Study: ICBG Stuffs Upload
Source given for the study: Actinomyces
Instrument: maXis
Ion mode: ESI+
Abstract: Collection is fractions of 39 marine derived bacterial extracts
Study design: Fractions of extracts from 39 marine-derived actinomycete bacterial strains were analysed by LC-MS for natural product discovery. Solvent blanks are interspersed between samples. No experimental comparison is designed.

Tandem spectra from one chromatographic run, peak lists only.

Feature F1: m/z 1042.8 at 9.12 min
<peaks>
90.8 ... 124
101.2 ... 130
109.1 ... 88
109.7 ... 92
132.2 ... 103
159.0 ... 208
198.4 ... 88
198.6 ... 94
201.3 ... 111
226.9 ... 999
228.0 ... 139
229.0 ... 105
242.9 ... 94
281.5 ... 105
294.9 ... 304
298.9 ... 92
305.1 ... 90
354.9 ... 88
362.9 ... 277
380.3 ... 101
387.3 ... 90
430.9 ... 527
432.9 ... 103
451.2 ... 136
498.7 ... 101
498.9 ... 208
502.4 ... 90
517.5 ... 88
534.8 ... 94
566.9 ... 124
634.9 ... 130
691.4 ... 90
721.3 ... 103
731.6 ... 90
772.8 ... 109
976.8 ... 111
</peaks>

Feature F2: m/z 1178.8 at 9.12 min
<peaks>
73.3 ... 157
159.0 ... 154
215.9 ... 124
227.0 ... 999
229.0 ... 188
245.0 ... 130
289.1 ... 157
295.9 ... 136
300.9 ... 130
320.9 ... 127
362.9 ... 566
366.9 ... 130
430.9 ... 288
431.9 ... 227
432.9 ... 142
436.1 ... 133
474.9 ... 145
498.9 ... 484
518.4 ... 127
531.3 ... 124
558.0 ... 121
566.9 ... 291
566.9 ... 136
613.5 ... 139
634.9 ... 245
637.9 ... 151
685.8 ... 164
702.9 ... 164
702.9 ... 142
707.1 ... 127
763.4 ... 197
952.8 ... 148
972.6 ... 130
977.7 ... 166
997.3 ... 139
1032.5 ... 130
</peaks>

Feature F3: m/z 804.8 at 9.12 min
<peaks>
80.7 ... 154
91.0 ... 164
102.4 ... 141
104.9 ... 174
159.0 ... 583
159.0 ... 174
169.1 ... 144
193.2 ... 144
219.1 ... 134
220.1 ... 141
226.9 ... 999
227.0 ... 265
229.0 ... 201
230.9 ... 134
235.1 ... 141
298.9 ... 221
331.2 ... 148
342.3 ... 161
359.1 ... 141
362.9 ... 285
430.9 ... 161
465.3 ... 141
473.9 ... 134
489.8 ... 225
498.9 ... 251
501.4 ... 137
506.9 ... 134
516.4 ... 141
524.8 ... 154
546.8 ... 134
557.5 ... 148
591.5 ... 148
601.4 ... 134
664.8 ... 181
741.7 ... 134
802.9 ... 161
</peaks>

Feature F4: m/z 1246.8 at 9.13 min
<peaks>
55.1 ... 110
68.6 ... 209
159.0 ... 357
216.9 ... 136
226.9 ... 999
227.0 ... 226
227.9 ... 181
236.6 ... 153
294.9 ... 144
308.9 ... 116
319.6 ... 116
335.9 ... 164
362.9 ... 334
430.9 ... 473
477.7 ... 110
498.9 ... 269
500.9 ... 113
526.3 ... 113
531.3 ... 122
555.9 ... 136
566.9 ... 249
575.4 ... 110
583.4 ... 127
586.5 ... 122
587.3 ... 125
587.5 ... 136
620.5 ... 133
634.9 ... 156
652.9 ... 108
686.4 ... 110
709.4 ... 108
770.8 ... 167
876.7 ... 113
907.7 ... 116
920.7 ... 116
1055.8 ... 125
</peaks>

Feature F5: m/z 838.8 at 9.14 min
<peaks>
48.9 ... 44
68.9 ... 49
88.0 ... 47
91.0 ... 48
97.2 ... 42
144.6 ... 49
151.4 ... 49
152.5 ... 46
159.0 ... 222
171.1 ... 47
173.1 ... 65
178.1 ... 43
179.4 ... 55
197.1 ... 52
211.8 ... 58
224.2 ... 45
226.9 ... 999
246.7 ... 49
294.9 ... 177
350.1 ... 45
362.9 ... 345
363.9 ... 81
364.9 ... 44
377.3 ... 54
430.9 ... 213
438.2 ... 44
498.9 ... 56
511.9 ... 50
570.9 ... 43
610.8 ... 48
620.4 ... 50
751.5 ... 49
795.7 ... 44
835.9 ... 49
838.6 ... 48
838.6 ... 68
</peaks>

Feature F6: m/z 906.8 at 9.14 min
<peaks>
46.7 ... 77
56.3 ... 70
58.4 ... 62
117.0 ... 67
143.5 ... 81
159.0 ... 332
177.6 ... 60
178.6 ... 57
223.0 ... 74
226.4 ... 57
227.0 ... 999
228.0 ... 58
229.0 ... 104
294.9 ... 170
357.7 ... 62
362.9 ... 395
372.9 ... 60
398.9 ... 60
430.9 ... 280
431.9 ... 132
434.9 ... 57
437.2 ... 64
456.9 ... 60
494.9 ... 65
498.9 ... 141
517.3 ... 60
537.8 ... 84
553.2 ... 68
566.9 ... 81
569.4 ... 80
716.0 ... 61
716.6 ... 57
762.6 ... 58
825.9 ... 72
903.4 ... 57
906.6 ... 62
</peaks>

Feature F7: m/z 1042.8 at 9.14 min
<peaks>
51.5 ... 66
52.4 ... 66
80.0 ... 88
144.9 ... 70
152.6 ... 72
159.0 ... 106
167.1 ... 64
199.2 ... 61
208.7 ... 99
215.6 ... 70
227.0 ... 999
227.0 ... 81
227.7 ... 63
242.9 ... 67
259.9 ... 63
263.1 ... 81
294.9 ... 143
325.1 ... 75
328.8 ... 61
350.2 ... 88
359.2 ... 73
362.9 ... 415
377.3 ... 82
430.9 ... 88
430.9 ... 302
465.2 ... 63
474.9 ... 64
498.9 ... 230
523.8 ... 67
553.4 ... 67
566.9 ... 236
685.4 ... 161
685.5 ... 72
702.9 ... 64
720.1 ... 70
1000.6 ... 70
</peaks>

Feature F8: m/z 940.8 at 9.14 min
<peaks>
116.6 ... 156
160.0 ... 163
195.1 ... 156
227.0 ... 999
242.9 ... 156
260.0 ... 152
279.2 ... 152
294.9 ... 201
298.1 ... 152
305.2 ... 152
329.3 ... 160
330.3 ... 163
332.9 ... 160
362.9 ... 277
364.9 ... 239
381.1 ... 171
430.9 ... 338
430.9 ... 254
465.2 ... 228
471.2 ... 186
471.4 ... 209
488.8 ... 186
498.9 ... 175
566.9 ... 198
592.9 ... 201
621.4 ... 167
634.9 ... 262
634.9 ... 198
674.9 ... 167
697.6 ... 171
735.4 ... 156
770.8 ... 175
927.5 ... 182
931.1 ... 194
932.8 ... 194
938.5 ... 163
</peaks>

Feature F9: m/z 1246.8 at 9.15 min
<peaks>
62.5 ... 122
159.0 ... 313
226.4 ... 106
227.0 ... 999
227.0 ... 109
228.0 ... 114
229.0 ... 162
242.9 ... 117
243.9 ... 141
279.2 ... 146
288.8 ... 130
329.2 ... 106
359.0 ... 109
362.9 ... 399
379.9 ... 112
430.9 ... 231
498.9 ... 308
499.0 ... 120
502.9 ... 109
508.3 ... 104
529.5 ... 138
542.9 ... 112
561.5 ... 106
566.4 ... 141
566.9 ... 255
599.6 ... 112
629.5 ... 109
634.9 ... 162
702.9 ... 353
737.7 ... 128
773.5 ... 122
805.2 ... 114
1030.9 ... 120
1110.8 ... 104
1157.5 ... 122
1206.0 ... 104
</peaks>

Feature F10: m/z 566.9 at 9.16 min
<peaks>
78.9 ... 104
79.3 ... 117
91.0 ... 145
92.4 ... 94
131.8 ... 106
159.0 ... 784
161.0 ... 70
161.1 ... 85
161.1 ... 94
161.6 ... 111
162.9 ... 100
167.1 ... 94
181.0 ... 115
182.9 ... 94
216.9 ... 87
223.8 ... 83
226.8 ... 138
226.9 ... 999
227.0 ... 72
228.0 ... 149
231.1 ... 70
265.1 ... 74
276.1 ... 77
283.2 ... 87
298.9 ... 79
298.9 ... 89
329.2 ... 85
362.9 ... 83
368.9 ... 74
457.4 ... 74
477.2 ... 87
535.4 ... 134
546.4 ... 89
547.7 ... 83
548.4 ... 81
563.4 ... 87
</peaks>

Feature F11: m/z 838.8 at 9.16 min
<peaks>
61.5 ... 52
104.8 ... 44
109.9 ... 42
130.9 ... 43
159.0 ... 254
227.0 ... 999
228.0 ... 80
275.2 ... 43
294.9 ... 112
296.9 ... 43
362.9 ... 266
366.9 ... 44
430.9 ... 98
569.3 ... 43
637.5 ... 48
702.8 ... 49
838.6 ... 59
</peaks>

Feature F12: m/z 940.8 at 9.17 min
<peaks>
54.7 ... 274
79.0 ... 238
114.5 ... 347
157.1 ... 274
159.0 ... 810
211.2 ... 250
226.9 ... 341
227.0 ... 999
229.0 ... 311
230.9 ... 268
246.6 ... 262
323.5 ... 262
329.2 ... 682
330.3 ... 317
330.9 ... 268
331.2 ... 250
362.9 ... 390
369.0 ... 256
388.9 ... 256
397.2 ... 372
412.3 ... 256
425.3 ... 256
449.7 ... 256
465.2 ... 481
550.8 ... 262
566.9 ... 286
596.8 ... 341
601.2 ... 432
634.9 ... 244
685.4 ... 256
685.5 ... 256
741.6 ... 256
843.8 ... 244
892.8 ... 250
900.7 ... 244
914.5 ... 250
</peaks>

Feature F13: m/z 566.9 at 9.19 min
<peaks>
57.7 ... 142
69.9 ... 87
86.9 ... 107
91.0 ... 293
93.0 ... 128
98.1 ... 90
119.5 ... 90
141.0 ... 122
144.9 ... 102
152.4 ... 90
158.0 ... 93
159.0 ... 999
162.9 ... 116
201.0 ... 105
227.0 ... 959
227.9 ... 113
228.0 ... 128
230.9 ... 116
243.2 ... 87
249.1 ... 110
250.1 ... 93
251.1 ... 99
289.1 ... 131
313.2 ... 102
329.3 ... 93
360.1 ... 90
362.9 ... 96
429.3 ... 99
434.9 ... 93
478.4 ... 125
499.3 ... 119
563.4 ... 96
564.4 ... 96
565.1 ... 125
565.4 ... 125
567.1 ... 99
</peaks>

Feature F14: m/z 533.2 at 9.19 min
<peaks>
47.6 ... 279
69.2 ... 272
73.2 ... 360
91.0 ... 190
139.3 ... 347
159.0 ... 272
162.2 ... 251
199.1 ... 320
227.0 ... 489
227.1 ... 245
240.1 ... 211
308.9 ... 401
315.3 ... 245
325.8 ... 177
329.2 ... 999
329.3 ... 652
330.3 ... 482
331.2 ... 211
343.3 ... 292
347.2 ... 170
379.2 ... 211
397.2 ... 204
445.4 ... 170
445.4 ... 184
471.4 ... 333
473.4 ... 211
479.3 ... 299
487.4 ... 408
528.7 ... 394
530.4 ... 204
530.5 ... 401
531.4 ... 340
533.3 ... 258
533.4 ... 353
533.5 ... 245
533.5 ... 245
</peaks>

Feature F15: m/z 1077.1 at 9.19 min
<peaks>
73.6 ... 243
130.3 ... 265
205.0 ... 271
227.0 ... 632
228.0 ... 254
242.9 ... 310
275.1 ... 260
294.9 ... 299
295.0 ... 226
329.2 ... 999
348.2 ... 237
362.9 ... 435
378.9 ... 231
397.2 ... 231
398.3 ... 237
400.9 ... 361
404.9 ... 226
410.2 ... 248
418.8 ... 248
421.2 ... 226
430.9 ... 282
431.0 ... 220
465.2 ... 830
466.2 ... 440
467.2 ... 231
533.2 ... 293
545.4 ... 293
567.5 ... 226
602.8 ... 254
669.2 ... 327
670.2 ... 237
671.2 ... 231
685.4 ... 226
698.6 ... 243
703.5 ... 316
796.1 ... 271
</peaks>

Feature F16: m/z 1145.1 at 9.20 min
<peaks>
115.1 ... 210
137.1 ... 160
142.3 ... 185
159.0 ... 477
225.1 ... 210
227.0 ... 999
249.1 ... 189
290.9 ... 169
299.0 ... 152
329.2 ... 386
348.3 ... 210
362.9 ... 428
430.9 ... 218
465.2 ... 691
485.3 ... 206
487.4 ... 173
533.2 ... 218
556.2 ... 173
569.2 ... 169
571.6 ... 164
601.2 ... 173
647.5 ... 173
663.5 ... 164
669.2 ... 284
670.2 ... 263
685.6 ... 156
702.8 ... 152
703.4 ... 152
703.5 ... 226
718.4 ... 169
738.2 ... 210
809.1 ... 160
812.0 ... 160
824.6 ... 185
932.9 ... 156
975.6 ... 169
</peaks>

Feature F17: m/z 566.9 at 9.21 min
<peaks>
49.9 ... 146
79.4 ... 109
91.0 ... 264
92.7 ... 146
122.1 ... 99
125.1 ... 136
130.8 ... 109
139.1 ... 109
158.0 ... 84
159.0 ... 456
159.2 ... 90
162.9 ... 102
184.9 ... 90
184.9 ... 102
191.3 ... 168
218.1 ... 118
218.9 ... 96
222.5 ... 133
226.9 ... 999
228.0 ... 239
246.4 ... 87
277.2 ... 93
295.1 ... 140
329.2 ... 140
335.1 ... 105
398.2 ... 158
425.1 ... 115
445.8 ... 105
471.2 ... 115
502.5 ... 84
503.2 ... 87
503.4 ... 93
512.4 ... 84
555.4 ... 93
563.4 ... 164
564.2 ... 84
</peaks>

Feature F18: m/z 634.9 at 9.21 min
<peaks>
45.7 ... 71
73.8 ... 73
99.7 ... 71
115.8 ... 92
159.0 ... 389
160.0 ... 70
185.0 ... 95
202.9 ... 92
210.8 ... 77
218.9 ... 81
227.0 ... 999
228.0 ... 73
228.9 ... 84
240.1 ... 90
249.1 ... 99
252.1 ... 84
261.1 ... 73
266.0 ... 70
279.1 ... 84
287.0 ... 71
311.3 ... 82
329.2 ... 189
330.2 ... 82
330.3 ... 75
331.1 ... 84
331.2 ... 106
332.9 ... 92
364.1 ... 71
365.1 ... 79
371.3 ... 77
445.3 ... 77
465.8 ... 90
479.3 ... 114
501.2 ... 82
609.4 ... 84
632.9 ... 84
</peaks>

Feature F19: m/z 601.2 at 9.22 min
<peaks>
135.0 ... 207
159.0 ... 225
172.1 ... 216
191.1 ... 166
208.9 ... 158
227.0 ... 239
227.0 ... 180
230.9 ... 166
237.1 ... 216
277.1 ... 257
288.2 ... 180
293.1 ... 171
294.9 ... 149
316.2 ... 216
329.2 ... 999
330.2 ... 432
330.3 ... 149
333.9 ... 149
345.3 ... 203
425.1 ... 158
430.9 ... 144
435.2 ... 149
454.3 ... 158
469.4 ... 175
473.3 ... 203
482.9 ... 211
539.4 ... 203
556.1 ... 158
577.4 ... 189
578.4 ... 239
585.3 ... 158
597.9 ... 194
598.4 ... 216
598.5 ... 144
599.5 ... 378
599.6 ... 257
</peaks>

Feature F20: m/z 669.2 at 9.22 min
<peaks>
74.2 ... 281
125.0 ... 254
159.0 ... 286
175.0 ... 286
198.0 ... 248
227.0 ... 826
236.1 ... 238
243.0 ... 216
243.9 ... 216
246.2 ... 211
311.3 ... 216
328.9 ... 216
329.2 ... 999
330.2 ... 281
331.2 ... 259
359.2 ... 216
361.3 ... 232
397.2 ... 356
398.1 ... 248
400.3 ... 232
434.9 ... 200
447.3 ... 200
456.3 ... 232
465.2 ... 205
511.8 ... 286
531.3 ... 200
534.4 ... 221
570.9 ... 200
585.4 ... 302
604.4 ... 211
607.6 ... 265
651.4 ... 243
665.9 ... 297
667.4 ... 232
668.8 ... 221
669.4 ... 205
</peaks>

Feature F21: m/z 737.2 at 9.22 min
<peaks>
60.2 ... 326
84.4 ... 286
155.1 ... 266
157.1 ... 233
159.0 ... 340
190.9 ... 240
227.0 ... 400
281.0 ... 246
323.9 ... 253
329.2 ... 999
330.2 ... 460
330.3 ... 300
337.2 ... 266
345.8 ... 266
353.1 ... 260
362.9 ... 273
374.2 ... 340
380.2 ... 286
380.2 ... 373
386.2 ... 286
397.2 ... 500
430.9 ... 300
452.8 ... 280
465.2 ... 579
541.3 ... 253
624.8 ... 326
657.1 ... 246
657.5 ... 280
701.9 ... 280
707.5 ... 286
717.3 ... 473
733.3 ... 253
733.6 ... 333
735.5 ... 366
737.0 ... 266
737.5 ... 293
</peaks>

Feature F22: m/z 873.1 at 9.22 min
<peaks>
159.0 ... 194
171.3 ... 176
181.1 ... 430
184.9 ... 213
222.1 ... 227
227.0 ... 999
227.0 ... 190
230.2 ... 176
230.9 ... 166
231.1 ... 231
242.9 ... 180
248.1 ... 204
251.1 ... 171
275.2 ... 166
295.1 ... 180
325.9 ... 190
329.2 ... 703
344.2 ... 199
362.9 ... 204
386.2 ... 190
397.2 ... 204
433.2 ... 162
437.2 ... 190
464.8 ... 236
465.2 ... 462
465.3 ... 166
503.5 ... 190
520.8 ... 166
543.4 ... 236
549.2 ... 227
570.9 ... 231
638.8 ... 166
643.5 ... 176
802.6 ... 194
869.6 ... 199
870.9 ... 245
</peaks>

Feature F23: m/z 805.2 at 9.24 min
<peaks>
159.0 ... 503
175.9 ... 204
187.8 ... 216
207.7 ... 223
214.2 ... 261
226.9 ... 528
228.0 ... 216
234.1 ... 223
242.9 ... 305
246.9 ... 242
294.9 ... 229
329.2 ... 999
347.7 ... 255
362.9 ... 261
386.8 ... 223
397.2 ... 210
397.3 ... 242
409.2 ... 299
430.9 ... 280
463.9 ... 299
465.2 ... 350
479.2 ... 235
488.9 ... 293
528.2 ... 325
532.3 ... 229
544.9 ... 229
583.5 ... 210
603.4 ... 286
665.8 ... 293
700.5 ... 261
704.5 ... 382
742.6 ... 204
780.1 ... 274
783.5 ... 369
802.1 ... 229
805.5 ... 210
</peaks>

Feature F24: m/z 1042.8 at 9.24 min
<peaks>
120.9 ... 256
159.0 ... 557
227.0 ... 999
310.9 ... 199
329.2 ... 288
330.2 ... 199
343.1 ... 275
345.2 ... 256
362.9 ... 730
398.3 ... 295
420.9 ... 230
430.9 ... 435
431.9 ... 416
465.2 ... 480
465.3 ... 243
477.3 ... 288
498.9 ... 544
532.3 ... 301
549.4 ... 205
572.5 ... 199
575.4 ... 218
588.8 ... 327
623.8 ... 224
656.8 ... 218
670.5 ... 218
685.4 ... 243
685.4 ... 333
690.1 ... 205
703.5 ... 263
769.4 ... 237
783.4 ... 224
784.6 ... 211
809.1 ... 230
866.7 ... 211
920.7 ... 314
1039.7 ... 224
</peaks>

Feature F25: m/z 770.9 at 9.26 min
<peaks>
84.9 ... 155
159.0 ... 685
161.0 ... 162
181.3 ... 217
210.9 ... 113
226.9 ... 120
227.0 ... 999
242.9 ... 168
247.2 ... 113
294.9 ... 110
299.0 ... 120
335.2 ... 123
362.9 ... 327
372.8 ... 129
388.8 ... 110
409.4 ... 123
418.8 ... 126
422.7 ... 133
430.9 ... 184
444.9 ... 126
461.2 ... 126
465.2 ... 110
510.4 ... 120
524.8 ... 165
534.4 ... 158
538.7 ... 113
553.8 ... 133
565.1 ... 123
570.8 ... 178
624.8 ... 139
636.5 ... 113
655.0 ... 113
699.5 ... 126
709.7 ... 168
767.8 ... 129
770.9 ... 129
</peaks>

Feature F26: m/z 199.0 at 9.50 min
<peaks>
57.4 ... 250
62.7 ... 569
64.3 ... 260
77.2 ... 380
87.3 ... 450
89.0 ... 470
101.9 ... 320
114.0 ... 360
115.9 ... 410
116.2 ... 480
117.0 ... 360
117.9 ... 300
120.9 ... 509
121.1 ... 340
122.1 ... 480
123.0 ... 400
125.9 ... 669
128.9 ... 440
132.0 ... 420
134.9 ... 320
139.0 ... 959
139.5 ... 549
141.0 ... 559
141.3 ... 260
143.2 ... 380
149.0 ... 509
153.0 ... 430
157.0 ... 999
158.0 ... 330
159.0 ... 350
160.9 ... 380
169.0 ... 420
172.0 ... 400
175.0 ... 450
177.0 ... 729
194.9 ... 300
</peaks>

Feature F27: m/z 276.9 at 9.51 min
<peaks>
63.7 ... 304
95.7 ... 338
98.0 ... 277
111.9 ... 432
116.8 ... 277
118.9 ... 398
149.9 ... 338
160.9 ... 297
161.9 ... 520
162.9 ... 324
165.9 ... 358
167.0 ... 344
168.9 ... 283
169.6 ... 331
180.9 ... 297
183.0 ... 297
183.9 ... 283
191.9 ... 405
194.9 ... 290
194.9 ... 405
196.5 ... 358
198.9 ... 304
199.0 ... 385
199.9 ... 304
200.9 ... 338
202.9 ... 317
208.9 ... 283
209.9 ... 439
213.9 ... 338
216.9 ... 999
218.9 ... 378
220.9 ... 351
224.9 ... 304
235.0 ... 580
242.9 ... 398
272.6 ... 283
</peaks>

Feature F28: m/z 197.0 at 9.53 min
<peaks>
45.5 ... 235
53.1 ... 313
60.9 ... 300
84.8 ... 242
85.6 ... 287
99.5 ... 340
100.9 ... 229
107.0 ... 281
108.5 ... 144
111.0 ... 78
116.9 ... 274
117.0 ... 300
121.0 ... 307
122.4 ... 78
122.9 ... 307
128.9 ... 202
131.9 ... 248
134.9 ... 248
135.9 ... 215
139.0 ... 255
139.9 ... 248
141.0 ... 300
149.7 ... 294
151.9 ... 307
152.7 ... 59
154.9 ... 261
154.9 ... 287
157.0 ... 999
159.0 ... 235
162.0 ... 196
162.9 ... 157
175.0 ... 268
177.0 ... 150
181.9 ... 287
184.1 ... 202
184.4 ... 340
</peaks>

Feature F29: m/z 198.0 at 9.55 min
<peaks>
50.2 ... 258
66.1 ... 272
76.8 ... 204
78.6 ... 238
98.0 ... 272
98.0 ... 333
107.0 ... 238
114.4 ... 265
116.9 ... 299
120.9 ... 231
121.0 ... 829
121.9 ... 177
122.9 ... 211
124.0 ... 204
124.2 ... 231
128.9 ... 190
133.0 ... 299
134.9 ... 340
139.0 ... 897
140.0 ... 353
141.0 ... 462
141.0 ... 190
142.0 ... 238
147.1 ... 320
151.0 ... 224
152.5 ... 299
157.0 ... 999
159.0 ... 279
162.0 ... 408
165.0 ... 333
172.1 ... 299
175.0 ... 775
176.0 ... 313
177.0 ... 469
180.9 ... 224
186.9 ... 238
</peaks>

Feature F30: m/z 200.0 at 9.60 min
<peaks>
47.2 ... 196
50.3 ... 166
51.5 ... 187
69.8 ... 238
87.0 ... 162
94.0 ... 230
103.3 ... 179
108.9 ... 251
109.7 ... 238
114.8 ... 200
116.9 ... 174
121.0 ... 739
121.9 ... 166
123.0 ... 217
132.0 ... 213
135.4 ... 153
139.0 ... 383
139.0 ... 242
140.0 ... 157
140.0 ... 204
141.0 ... 285
141.8 ... 153
148.5 ... 204
155.8 ... 225
158.0 ... 179
158.9 ... 166
159.0 ... 999
162.8 ... 170
167.0 ... 179
169.0 ... 166
173.9 ... 166
174.0 ... 208
175.0 ... 540
177.0 ... 302
178.9 ... 208
193.0 ... 170
</peaks>
